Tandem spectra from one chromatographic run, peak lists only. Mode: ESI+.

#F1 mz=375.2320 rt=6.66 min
152.8654 71
201.0400 42
207.0316 29
216.8077 59
219.9158 68
228.1658 75
241.1564 68
293.1642 61
311.2895 51
312.3015 39
334.9400 86
357.2790 61
361.3112 61
372.3330 86
373.1129 47
373.1590 61
373.2802 58
373.3484 100

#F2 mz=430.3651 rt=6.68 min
85.9815 12
111.1200 10
120.1066 10
151.0991 11
177.1102 10
240.0173 10
296.2981 12
309.2810 16
311.2932 100
312.3035 27
313.2971 10
314.1856 12
324.3328 12
326.3320 11
348.2716 10
348.9702 10
382.2780 11
387.0160 10
393.3364 11
416.1819 10
428.3061 10
428.3936 25

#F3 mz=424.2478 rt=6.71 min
133.1317 31
172.1927 38
204.1158 50
241.9605 30
255.1101 50
266.2516 29
269.2145 37
288.9276 34
311.2930 34
324.3329 39
326.9615 41
329.9765 28
340.2048 50
362.8903 37
364.1461 30
382.2043 35
385.1792 100
411.2079 37
413.7661 34
421.3170 34
422.2692 31
422.3796 43

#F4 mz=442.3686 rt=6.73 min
121.1032 62
183.1001 51
205.1520 49
227.1241 46
239.1120 49
262.1859 58
274.9356 46
275.1171 47
309.2765 100
310.2793 58
314.2634 46
315.1797 53
341.2371 61
351.7006 89
360.0491 46
385.1707 49
409.2009 65
422.3634 64
423.2964 47
426.3396 68
440.2820 58
440.6830 68

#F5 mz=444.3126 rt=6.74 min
133.1065 41
210.1240 28
219.0609 38
273.9664 30
295.1917 27
309.2792 55
310.3635 29
323.2957 57
350.1759 32
351.6968 30
357.0085 37
374.2593 32
378.1421 31
385.1641 28
409.7687 42
417.6775 28
419.0410 31
420.7863 29
425.3384 29
441.7656 37
442.3262 31
442.3890 100

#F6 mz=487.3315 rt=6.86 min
108.0973 73
109.1051 74
122.0928 50
145.1011 56
163.0630 50
209.1271 87
257.1643 51
269.1754 74
317.0883 51
383.1932 74
399.1397 51
406.1633 56
409.3498 71
415.1963 51
416.2025 56
420.2231 63
445.1598 49
453.2787 66
453.3465 61
485.3101 100
485.3736 49
485.4349 51

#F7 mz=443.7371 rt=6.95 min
137.1499 72
237.1011 92
248.0689 67
255.2408 82
258.9419 63
265.0779 87
279.9375 72
309.2045 70
312.3020 80
332.8135 85
350.9252 62
358.9214 93
367.9462 72
377.3070 70
391.1932 62
396.7544 83
401.2500 88
424.3087 70
430.7520 82
441.1891 85
441.3141 100
442.2232 63

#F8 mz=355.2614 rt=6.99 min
127.0948 100
129.9348 80
131.0031 59
142.1183 56
145.1038 64
187.0609 67
208.0441 79
234.1293 52
289.1548 77
292.0790 51
295.2777 72
296.0442 64
296.8939 75
297.2780 77
298.9822 82
313.2945 56
325.1907 84
331.2980 77
332.3020 72
337.2793 51
351.8243 72
353.1656 51

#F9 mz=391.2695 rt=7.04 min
137.0079 67
147.0712 44
148.9401 27
213.1844 57
238.9833 36
277.9470 61
304.3046 43
314.0912 21
315.7050 100
316.2002 44
329.1898 60
330.9685 36
336.2058 64
348.1724 44
351.2350 43
353.2667 49
366.1014 59
389.1575 60
389.2752 33

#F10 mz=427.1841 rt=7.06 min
103.0236 78
140.0831 67
148.0647 84
151.0603 97
153.0281 78
169.0170 76
237.1012 79
304.2420 74
311.3048 100
325.1082 83
327.9453 72
330.9720 71
339.6845 84
357.2309 72
382.3491 71
384.6560 67
386.1875 86
389.2358 90
424.7722 71
425.2604 100
425.3323 90
425.3644 69

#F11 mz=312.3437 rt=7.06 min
121.8886 70
124.0311 56
135.0052 67
139.9160 70
206.0055 41
206.1997 63
208.8082 76
225.8458 80
247.9500 72
251.8316 94
259.2079 85
267.9954 67
271.2793 100
274.1250 78
275.0549 31
304.2316 80
310.1327 100

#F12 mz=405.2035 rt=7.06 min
128.0027 10
160.1618 7
168.7946 10
227.2055 7
241.2125 7
249.0007 6
265.0877 7
270.9909 8
292.9503 7
304.8602 6
324.3623 8
325.2699 100
326.2703 31
327.2811 7
367.1605 7
378.3324 11
383.2796 6
386.3439 6
395.7010 8
402.4190 8
402.7544 7
403.2258 7

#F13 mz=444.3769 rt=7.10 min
113.9678 18
125.0258 16
135.1230 16
137.8569 14
184.9520 18
185.0873 24
204.1956 17
215.1731 15
244.9476 14
304.9397 19
311.2917 100
312.2978 15
313.2966 19
332.9294 15
365.2523 15
374.9182 15
383.1537 22
399.3308 15
429.7075 18
434.2902 21
442.2820 18
442.4395 20

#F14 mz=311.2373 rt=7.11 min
117.1571 47
143.0329 46
163.1470 45
167.1426 54
216.2399 51
218.9668 42
234.8664 56
237.2266 36
251.2412 53
256.2303 38
274.9424 66
275.2675 33
293.2497 100
298.1360 55
309.1269 43
309.2498 49

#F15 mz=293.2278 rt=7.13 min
91.9625 18
133.0630 13
136.9937 13
142.1276 4
160.1354 100
161.1402 15
163.1496 11
205.1949 11
235.0982 11
254.9228 12
273.2232 14
287.8532 11
291.2358 12

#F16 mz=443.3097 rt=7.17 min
114.0950 56
163.8617 51
217.1445 56
244.2717 63
265.2489 51
273.2221 56
305.7214 52
311.2964 100
311.3699 64
312.2982 87
321.7075 52
322.9579 60
329.1272 69
345.8580 62
354.7143 56
378.2538 58
387.3837 53
423.3203 71
441.2079 74
441.2623 58
441.2906 81
441.7667 62

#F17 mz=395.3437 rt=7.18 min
143.0968 52
145.1057 37
147.9988 37
159.1229 43
213.1488 47
213.1720 34
219.2108 34
234.9208 35
241.1963 40
245.2337 39
255.2083 41
268.1150 46
276.2698 48
314.1677 37
335.1946 43
354.3246 43
372.2174 37
377.3208 66
378.3254 46
393.2037 40
393.2335 45
393.2651 100

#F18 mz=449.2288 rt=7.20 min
165.0968 9
197.0588 8
215.1842 8
231.9382 9
239.1454 8
255.2749 10
266.8911 10
308.9516 8
343.0178 8
351.2820 7
365.1486 8
369.2982 100
369.3482 9
370.3001 30
374.6744 8
381.1501 9
401.2965 7
444.7769 10
446.4067 9
447.1891 9
447.2826 9
447.3364 7

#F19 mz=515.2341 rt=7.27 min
79.0209 55
91.1055 77
139.1795 100
142.9390 86
151.0400 84
166.0952 81
226.9525 89
239.1440 66
270.9765 58
283.2621 55
296.9129 65
307.2607 63
332.7430 65
412.3130 84
453.8070 77
455.3046 73
482.3174 84
511.0425 58
512.3299 73
512.4380 65
513.2364 55
513.3591 58

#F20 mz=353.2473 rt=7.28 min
96.0696 16
107.0177 17
111.1239 23
151.0351 22
168.0216 23
187.0599 15
195.2137 26
201.1241 15
290.2440 19
295.1873 15
295.2694 12
303.3076 24
313.2958 43
314.2836 23
321.3113 13
331.3035 44
338.3416 100
338.8435 12
339.3235 13
351.1846 15
351.2517 21
351.2861 32

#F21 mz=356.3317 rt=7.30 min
109.0675 31
117.0125 28
125.0944 24
135.1179 27
143.1229 21
201.2061 23
234.2805 28
240.2328 25
267.1674 22
295.2935 22
304.0846 24
313.2916 20
314.2892 43
321.3190 25
322.3357 19
327.7277 42
331.3116 19
335.1688 23
338.3406 100
338.3817 25
339.3481 20
340.3425 22

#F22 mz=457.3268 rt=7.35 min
145.1054 53
157.0860 79
242.1827 40
313.2100 81
315.2085 82
322.9466 76
324.3248 60
338.3381 45
339.3418 100
353.2722 58
387.2303 64
397.1888 47
398.1848 52
415.2436 60
416.2336 73
422.2761 50
435.7369 58
437.3335 55
438.2744 71
444.1513 44
455.0668 42
455.4277 42

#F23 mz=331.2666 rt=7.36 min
98.1126 9
109.0985 9
113.1344 8
123.1255 7
137.1353 8
139.1514 8
152.9978 7
167.0172 8
185.2247 8
195.9818 9
206.1301 9
221.2289 14
239.2385 43
240.2440 22
241.2237 7
257.2506 22
279.2342 9
295.1942 17
313.2156 9
313.2739 100
314.2771 19
323.8126 7

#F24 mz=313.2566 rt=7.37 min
133.9845 70
148.9393 55
153.0988 58
184.8917 60
193.0898 52
222.1221 77
223.0929 63
246.7970 53
249.1094 75
257.2465 57
270.1516 73
275.7503 28
279.2176 50
301.8019 10
304.7301 60
311.1495 100
311.1814 72

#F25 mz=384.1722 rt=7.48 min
92.0710 33
222.1666 39
234.1373 53
247.0847 43
249.9079 44
264.9731 34
267.9192 50
272.0723 100
273.0764 62
274.8886 35
290.0814 39
295.1942 35
299.8933 52
304.1157 37
323.0111 44
325.0672 53
337.2046 39
338.3493 45
355.9479 38
369.3906 35
382.3473 36
382.4290 43

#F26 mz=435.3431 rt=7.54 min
123.0818 77
178.1177 100
205.1944 75
239.1450 78
248.8365 50
281.2498 70
283.2621 60
285.2889 68
293.2523 57
325.0854 55
339.2872 90
347.8776 68
348.9808 43
392.2316 43
393.4741 55
393.7465 57
409.2685 62
428.4286 45
433.1142 48
433.2156 43
433.2736 62
433.3274 43

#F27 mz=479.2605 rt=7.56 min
217.1649 73
242.9236 60
284.2680 74
300.8316 100
373.2583 66
373.7236 81
375.1945 79
391.3414 58
409.2926 66
413.7613 85
414.3241 63
419.8796 64
420.9609 68
435.7748 69
439.3069 64
441.2296 66
444.3573 94
445.3521 55
448.2249 71
463.3056 74
477.2567 71
477.3567 71

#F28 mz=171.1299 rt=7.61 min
75.0448 94
120.1371 90
132.0249 100
153.9644 85
155.0627 90

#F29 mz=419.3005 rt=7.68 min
160.0353 96
248.7894 42
280.9462 100
312.0477 94
332.9466 76
341.1922 74
359.3275 46
375.3294 66
385.3104 96
390.3657 78
403.0603 66
417.2471 62

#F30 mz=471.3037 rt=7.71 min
141.9919 54
217.1090 74
226.9435 47
251.1929 47
264.2674 59
268.9690 50
289.1433 75
312.2549 47
332.9500 58
401.2961 100
409.3486 47
423.2787 71
427.3168 62
428.3252 51
431.3038 50
437.3752 45
451.3728 61
457.3536 58
464.7755 51
468.3000 55
469.2993 54
469.3415 59

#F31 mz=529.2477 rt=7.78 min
133.0832 64
142.9416 79
210.1205 61
211.1515 100
265.9652 66
282.2517 79
337.1278 75
345.2324 62
351.3339 70
353.0928 75
408.1136 70
408.3468 68
425.3528 98
433.2981 71
454.3838 64
463.1682 71
493.3220 64
509.3436 71
513.3845 100
527.1510 66
527.3244 79
527.3564 82

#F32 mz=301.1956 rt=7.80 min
98.1343 32
103.0736 30
110.1068 35
116.1380 37
128.9720 26
135.0045 43
141.1656 26
202.1895 34
210.0830 12
218.0747 42
220.9552 17
231.0539 24
239.2590 10
240.2388 37
243.1282 7
243.1561 26
257.2516 100
258.1505 42
258.2534 57
259.2548 26
281.2496 33
299.1528 31

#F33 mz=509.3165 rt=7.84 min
165.0941 62
177.1151 62
198.1104 79
254.2870 62
276.8718 90
287.1471 71
302.2066 69
309.9876 60
319.1772 90
389.0261 86
391.3531 67
394.1056 83
408.9986 60
427.3457 91
453.3537 67
506.2004 78
506.5318 67
507.1993 71
507.2710 79
507.3241 100
507.3693 69
507.8135 71

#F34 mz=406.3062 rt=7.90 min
107.0712 83
127.1479 83
171.1388 98
195.1266 100
250.1783 28
287.2986 76
293.2519 74
306.3683 76
320.9613 96
328.0120 26
339.2757 48
339.3087 35
347.0314 59
360.3159 91
361.3214 70
362.2979 85
362.8777 78
367.2043 94
368.3224 91
377.1894 96
378.7330 67
390.7152 93

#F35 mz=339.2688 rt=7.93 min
81.9284 89
94.9454 100
99.0092 74
135.1175 63
162.0550 94
164.0216 80
167.1480 76
183.9644 81
216.2064 63
235.9488 65
240.0532 63
244.1153 67
263.2488 74
268.2769 76
277.1824 65
282.2811 89
290.0874 83
303.8929 81
321.2068 67
336.7252 74
337.1014 81
337.2366 65

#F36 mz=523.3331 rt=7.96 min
128.8609 22
199.1699 24
203.1833 21
210.1142 19
211.0960 24
221.1351 22
252.0288 24
253.2876 26
281.9535 26
320.8715 22
339.0479 21
339.3080 20
361.3169 18
417.9599 19
426.3660 20
454.3147 27
455.3290 24
468.4366 20
471.7631 23
519.8464 32
521.3450 100
521.4181 23

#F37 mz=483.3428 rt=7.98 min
97.1215 40
125.0985 53
133.0875 46
137.1421 39
227.1308 100
239.2335 35
332.7243 38
339.2569 36
341.3015 38
346.2343 36
353.0958 62
353.3090 39
390.9664 37
417.3623 35
422.0382 38
441.1271 76
441.1538 36
443.2663 36
452.3023 43
452.3140 46
474.4989 42
481.2532 40

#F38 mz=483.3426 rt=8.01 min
184.8697 57
199.1307 40
213.1102 46
269.2982 42
321.3317 64
351.3107 48
369.2046 51
411.2099 43
430.2745 57
440.8980 49
442.1231 100
443.2685 42
445.3624 42
449.4040 43
452.2306 53
476.7860 43
480.2989 64
481.2657 56
481.3184 58
481.3535 84
481.5688 57
481.8221 48

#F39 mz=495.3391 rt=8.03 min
134.8887 37
184.9834 49
226.9581 51
241.1089 44
243.0812 51
262.9745 47
278.3465 46
283.2013 47
294.9338 48
297.0941 33
316.2333 68
381.2811 56
446.1490 54
455.1212 39
457.1229 39
458.2383 52
458.5610 44
485.8271 60
493.3080 100
493.3410 54
493.4094 42
493.5243 52

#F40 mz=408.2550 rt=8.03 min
135.0066 53
173.0887 70
200.1570 65
246.8528 49
247.2344 61
270.9818 100
322.8674 74
364.2545 35
380.7878 81
387.2610 56
387.3197 81
388.2131 61
388.2719 86
388.7819 88
391.3482 51
391.7971 40
393.2242 44
398.1603 61
405.0472 79
405.1313 70
405.1754 70
406.3277 72

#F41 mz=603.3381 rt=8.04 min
243.0470 66
247.0154 64
311.2918 100
330.2389 57
369.2773 62
425.2781 66
449.2563 56
469.9066 59
474.8370 62
481.2108 64
555.3644 61
560.8694 64
561.3785 54
569.4698 67
570.3724 93
580.4968 61
583.4155 59
595.5859 66
601.2863 67
601.3192 64
601.3924 74
601.4009 56

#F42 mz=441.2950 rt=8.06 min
135.0066 44
187.1577 56
191.0680 43
211.2119 50
230.2043 74
277.1859 60
311.2531 88
317.0797 46
323.2257 60
356.1313 43
359.2663 61
378.2255 47
381.3201 47
392.1952 75
393.1613 43
394.3538 63
423.3271 60
425.2782 53
430.2870 50
438.2989 74
438.7614 50
439.3390 100

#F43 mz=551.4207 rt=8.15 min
95.0016 24
133.0858 25
135.0065 24
157.8972 25
167.1840 25
174.9813 23
177.1150 26
195.1270 25
223.1310 30
265.1566 24
283.1691 25
298.3451 38
313.3029 46
327.2025 100
375.2048 28
383.2144 30
493.8070 26
515.3464 25
516.3226 27
517.3207 32
519.9962 35
549.3620 26

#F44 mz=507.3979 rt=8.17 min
133.0860 100
155.1811 53
177.1196 48
179.1250 43
195.1215 41
239.1785 41
267.8762 42
283.1767 91
284.1727 73
313.3131 78
318.0263 56
318.2286 40
357.3249 96
372.2160 41
438.0695 50
449.7878 41
466.3545 42
467.3606 56
473.3075 40
499.8171 41
502.2982 42
505.3493 41

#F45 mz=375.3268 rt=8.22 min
133.0873 20
151.0969 100
152.1052 13
169.1941 12
183.2146 11
189.9361 16
225.2522 14
267.2704 11
284.2668 14
310.7822 14
341.3230 11
345.2866 12
366.0487 4
373.1182 11
373.2636 13

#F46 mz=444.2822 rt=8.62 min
102.0677 64
226.9548 60
250.0203 47
264.9593 63
294.8173 53
307.6646 29
309.9901 63
323.2247 100
335.9075 43
374.9657 53
375.0929 57
382.2721 49
396.2958 53
400.0959 81
438.8817 29
441.2318 43
442.2627 81
442.3386 29

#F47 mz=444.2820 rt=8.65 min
127.9364 58
135.0065 100
177.1120 49
210.1113 46
210.7608 50
226.9579 40
245.1548 42
250.9527 40
305.1429 51
309.9832 46
327.7195 36
348.1697 46
381.2925 14
401.3509 43
402.0609 38
420.9717 77
427.2457 39
437.3574 26
441.3175 49
441.3700 43
441.7661 51
442.2986 26

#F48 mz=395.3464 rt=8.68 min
109.1064 23
118.0755 34
119.0896 31
121.1067 31
159.1195 28
160.1201 43
185.1346 31
202.1660 23
245.1147 29
255.2291 23
260.0424 38
260.9495 28
271.1490 37
275.2703 23
303.3064 27
325.3565 34
336.2903 31
354.9372 43
367.3327 20
376.2226 31
393.2044 100
393.2888 58

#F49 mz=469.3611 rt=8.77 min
129.8792 94
180.0020 92
200.0355 82
200.9541 73
219.9615 100
219.9852 92
226.9696 82
245.9870 94
259.2793 80
275.8814 86
336.0057 92
345.8746 86
366.3532 67
367.2183 90
388.8674 65
406.2247 96
458.2715 67
463.9289 86
466.2248 71
466.8179 94
467.5360 86
467.7901 96

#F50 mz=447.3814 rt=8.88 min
111.1171 23
113.1357 35
127.1698 24
133.0848 32
155.1881 52
199.2313 29
250.9553 23
255.2697 55
270.9818 24
304.7600 22
313.3086 100
313.3480 31
314.3174 27
315.3237 22
371.3786 22
372.2611 23
378.9793 28
380.3170 32
381.2994 22
381.9136 26
389.9509 23
445.7864 30

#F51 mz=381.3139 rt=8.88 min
106.1052 73
113.0235 94
158.9764 84
172.8396 76
210.8874 78
216.9262 55
245.3101 100
246.8584 73
263.9654 43
277.1154 73
278.1533 92
280.1514 69
295.1886 51
305.9353 84
315.0045 82
334.8575 94
339.7180 61
367.3897 45
377.9496 57
379.1343 55
379.3126 76
379.7390 51

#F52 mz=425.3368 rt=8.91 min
83.0740 22
186.8577 29
200.2408 100
206.9012 50
215.0866 44
257.1941 39
270.9751 76
296.1062 34
311.2976 29
314.9950 38
315.0197 34
319.1584 37
366.3337 63
390.9770 41
404.3094 57
417.8815 37
423.1946 41

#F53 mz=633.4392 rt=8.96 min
136.0089 41
142.0620 37
187.0940 34
198.9809 34
226.9507 38
256.2817 41
362.9274 100
419.2120 36
422.2242 50
430.9087 50
465.1928 35
555.3522 38
562.4789 34
564.8464 47
586.1844 34
598.3883 36
608.8801 37
630.3021 51
630.3947 37
630.6468 36
630.8890 42
631.4234 58

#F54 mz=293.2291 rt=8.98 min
121.0757 18
127.1044 20
127.1538 21
131.0857 18
134.1056 24
136.1597 22
142.1260 24
143.0836 20
143.1336 19
158.9509 20
158.9718 44
160.1360 100
160.1599 19
161.1348 18
162.1403 18
206.9265 14
226.9552 22
273.2148 35
273.8779 15
274.2271 15
291.1198 15
291.1681 21

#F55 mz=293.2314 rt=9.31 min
112.0817 9
124.1162 12
125.9138 12
142.1237 17
143.1266 9
158.1242 15
158.9689 21
160.1355 100
160.8406 6
161.0426 5
161.1360 11
161.1714 4
161.8390 8
207.8723 12
212.0242 11
226.9466 31
226.9727 13
261.9996 11
273.2166 6
274.2190 7
274.8900 5
291.1853 11

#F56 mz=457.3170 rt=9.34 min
120.9684 30
214.2464 28
217.1015 32
220.0699 32
255.0089 37
277.9135 25
320.8592 30
324.3260 33
325.2764 27
337.9332 19
345.2088 42
371.1551 27
385.9089 20
387.0708 26
388.9445 36
413.9683 27
414.0209 19
415.9059 27
418.2548 30
455.1908 23
455.2248 38
455.3338 100

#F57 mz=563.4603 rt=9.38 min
99.1197 33
117.0952 72
127.1541 36
135.0107 33
141.1672 38
197.2304 32
226.9472 68
234.8974 32
237.0678 30
255.2681 99
260.2278 32
294.9366 43
298.3424 35
313.3094 58
362.9288 100
375.9127 34
498.3699 35
523.3845 33
527.3389 30
542.6146 41
560.2931 30
561.4086 36

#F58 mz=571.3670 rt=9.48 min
159.1270 22
217.0758 18
227.2004 23
228.9584 21
281.2650 23
309.9791 23
319.1835 19
354.2026 20
365.9760 19
393.3337 26
431.9302 19
432.9358 20
447.9149 18
514.2753 24
527.9527 21
551.3607 25
558.4059 20
564.0582 21
567.4566 24
568.4715 22
569.0457 21
569.3157 100

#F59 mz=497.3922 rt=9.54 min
104.9951 13
158.9613 12
216.9087 11
222.1241 15
226.1907 14
226.9550 100
227.9568 11
294.9368 15
298.3466 12
358.3681 11
362.9265 41
384.0594 12
397.0126 14
407.3442 11
456.9898 11
467.9189 12
473.6874 14
475.8076 11
494.2350 12
494.5629 40
495.3327 10
495.5659 37

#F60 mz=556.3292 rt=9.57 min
174.1501 34
216.9263 44
218.9238 37
220.9334 36
226.9535 64
236.9244 33
298.9450 37
306.3496 40
352.9013 33
354.8921 30
421.9145 34
430.9193 55
438.2518 32
485.9092 31
486.9230 41
491.9461 35
553.2562 52
553.3835 100
553.9430 37
554.3364 40
554.4963 33
554.7207 38

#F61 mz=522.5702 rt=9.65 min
135.0042 53
210.0882 44
223.0597 42
226.9490 40
236.7626 38
260.9550 46
266.0002 44
269.1283 44
270.3202 55
284.3174 37
298.3521 100
303.0539 51
320.8680 45
339.0625 39
387.1668 51
456.8462 39
458.7707 42
485.3095 43
486.7353 58
489.9938 42
495.9141 39
520.4117 45

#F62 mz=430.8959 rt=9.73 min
158.9639 9
191.8991 7
209.1198 8
226.9537 100
227.9569 8
228.0140 7
264.1336 7
284.1223 7
294.9424 25
294.9947 8
295.9421 7
299.3202 7
304.7531 7
329.1253 8
362.9246 38
363.9290 14
365.9304 10
369.1961 8
428.2268 12
429.0897 8
429.1556 8
429.3185 7

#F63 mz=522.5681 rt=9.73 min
130.1741 42
133.0826 43
135.0040 45
154.8364 42
270.3188 100
270.9852 33
298.3493 68
299.3374 42
300.3539 43
306.1547 40
317.8979 29
363.8550 56
382.3028 39
383.8997 35
415.1244 39
453.2923 48
454.6576 36
457.1516 52
477.0369 34
485.7865 46
498.6023 66
519.3375 47

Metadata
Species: Homo sapiens
Mass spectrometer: maXis
Sample: extract: ethanol-water (1:1); method: electrospray ionization (positive), C18 reverse phase, maXis Impact; clinical group: healthy; material: skin swab
Dataset: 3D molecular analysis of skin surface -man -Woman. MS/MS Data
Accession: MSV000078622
